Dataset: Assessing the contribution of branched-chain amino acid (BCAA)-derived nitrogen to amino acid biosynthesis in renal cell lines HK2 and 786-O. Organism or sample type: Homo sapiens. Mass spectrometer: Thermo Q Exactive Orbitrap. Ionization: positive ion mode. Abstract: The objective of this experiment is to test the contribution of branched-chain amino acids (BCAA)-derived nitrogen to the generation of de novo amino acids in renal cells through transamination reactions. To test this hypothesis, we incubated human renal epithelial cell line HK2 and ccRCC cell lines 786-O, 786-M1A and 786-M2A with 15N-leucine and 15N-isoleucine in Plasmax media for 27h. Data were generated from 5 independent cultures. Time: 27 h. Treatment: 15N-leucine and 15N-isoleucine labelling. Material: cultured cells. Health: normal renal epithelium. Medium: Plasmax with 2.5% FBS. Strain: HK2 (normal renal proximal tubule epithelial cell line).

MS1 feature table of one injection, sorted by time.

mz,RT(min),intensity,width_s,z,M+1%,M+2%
240.141,6.58,6.2e5,24,-,-,-
276.195,6.58,3.4e5,22,-,-,-
194.117,6.58,2.6e5,24,-,-,-
86.060,6.58,2.3e5,16,-,-,-
198.862,6.58,1.7e5,14,-,-,-
306.253,6.58,1.4e5,11,-,-,-
212.063,6.58,1.3e5,18,-,-,-
212.084,6.60,2.8e5,25,-,-,-
191.163,6.60,2.6e5,31,-,-,-
188.070,6.60,1.8e5,14,-,-,-
256.164,6.60,1.7e5,14,-,-,-
232.190,6.60,1.7e5,18,-,-,-
206.101,6.60,1.6e5,11,-,-,-
193.133,6.60,1.6e5,19,-,-,-
262.143,6.60,1.5e5,14,-,-,-
400.243,6.60,1.5e5,14,-,-,-
264.158,6.60,1.3e5,20,-,-,-
101.115,6.60,1.2e5,6,-,-,-
380.336,6.62,2.3e5,9,-,-,-
174.991,6.62,1.7e5,18,-,-,-
215.094,6.62,1.5e5,23,-,-,-
146.081,6.62,1.5e5,14,-,-,-
289.256,6.62,1.3e5,9,-,-,-
209.987,6.62,1.2e5,5,-,-,-
316.775,6.62,1.1e5,10,-,-,-
344.032,6.62,1.1e5,14,-,-,-
235.153,6.62,1.0e5,19,-,-,-
139.017,6.62,9.6e4,8,-,-,-
212.105,6.64,2.8e5,20,-,-,-
424.362,6.64,2.6e5,28,-,-,-
313.175,6.64,2.3e5,21,-,-,-
452.393,6.64,2.0e5,29,-,-,-
204.086,6.64,1.6e5,26,-,-,-
212.126,6.64,1.5e5,11,-,-,-
128.107,6.64,1.1e5,21,-,-,-
451.008,6.64,1.1e5,5,-,-,-
190.049,6.64,1.1e5,20,-,-,-
314.778,6.64,1.1e5,19,-,-,-
167.106,6.64,1.0e5,4,-,-,-
256.820,6.64,1.0e5,24,-,-,-
663.021,6.64,9.7e4,13,-,-,-
198.010,6.66,4.5e5,59,-,-,-
116.143,6.66,2.9e5,11,-,-,-
146.980,6.66,2.0e5,30,-,-,-
166.097,6.66,1.8e5,26,-,-,-
123.055,6.66,1.7e5,22,-,-,-
125.071,6.66,1.7e5,19,-,-,-
198.185,6.66,1.3e5,15,-,-,-
614.481,6.66,1.1e5,16,-,-,-
127.086,6.66,1.0e5,13,-,-,-
242.157,6.66,9.8e4,15,-,-,-
212.086,6.69,1.8e5,23,-,-,-
313.982,6.69,1.6e5,9,-,-,-
180.086,6.69,1.4e5,21,-,-,-
115.094,6.69,1.4e5,23,-,-,-
138.066,6.69,1.3e5,14,-,-,-
105.074,6.69,1.2e5,11,-,-,-
228.268,6.69,9.9e4,14,-,-,-
198.112,6.69,9.9e4,11,-,-,-
114.127,6.71,2.9e5,14,-,-,-
202.180,6.71,1.3e5,21,-,-,-
300.201,6.71,1.2e5,15,-,-,-
203.052,6.71,1.1e5,16,-,-,-
540.445,6.73,1.1e5,21,-,-,-
341.007,6.75,1.5e5,25,-,-,-
388.226,6.75,1.0e5,14,-,-,-
136.075,6.77,1.0e6,56,-,-,-
714.026,6.77,3.1e5,54,-,-,-
234.133,6.77,1.4e5,23,-,-,-
538.162,6.77,1.2e5,15,-,-,-
346.998,6.77,1.0e5,16,-,-,-
131.106,6.77,9.7e4,13,-,-,-
346.030,6.79,1.5e5,15,-,-,-
210.169,6.79,1.0e5,15,-,-,-
189.123,6.81,1.0e5,6,-,-,-
398.004,6.83,9.8e4,16,-,-,-
162.053,6.85,2.9e5,4,-,-,-
302.070,6.85,2.2e5,26,-,-,-
380.047,6.85,9.8e4,14,-,-,-
162.075,6.87,1.3e5,6,-,-,-
366.548,6.87,9.8e4,11,-,-,-
102.127,6.89,5.4e5,21,-,-,-
502.013,6.89,1.7e5,14,-,-,-
290.001,6.89,9.7e4,8,-,-,-
162.055,6.92,5.6e5,6,-,-,-
504.011,6.92,2.0e5,30,-,-,-
212.105,6.92,1.7e5,11,-,-,-
230.045,6.92,1.6e5,11,-,-,-
364.341,6.92,1.0e5,5,-,-,-
118.086,6.94,1.3e6,5,-,-,-
102.091,6.94,1.0e6,15,-,-,-
114.066,6.94,2.1e5,11,-,-,-
724.010,6.94,2.0e5,38,-,-,-
506.008,6.94,1.9e5,24,-,-,-
502.050,6.94,1.3e5,18,-,-,-
579.558,6.94,1.3e5,7,-,-,-
86.096,6.94,1.3e5,9,-,-,-
584.471,6.94,1.2e5,10,-,-,-
396.007,6.94,1.2e5,15,-,-,-
143.081,6.94,1.1e5,7,-,-,-
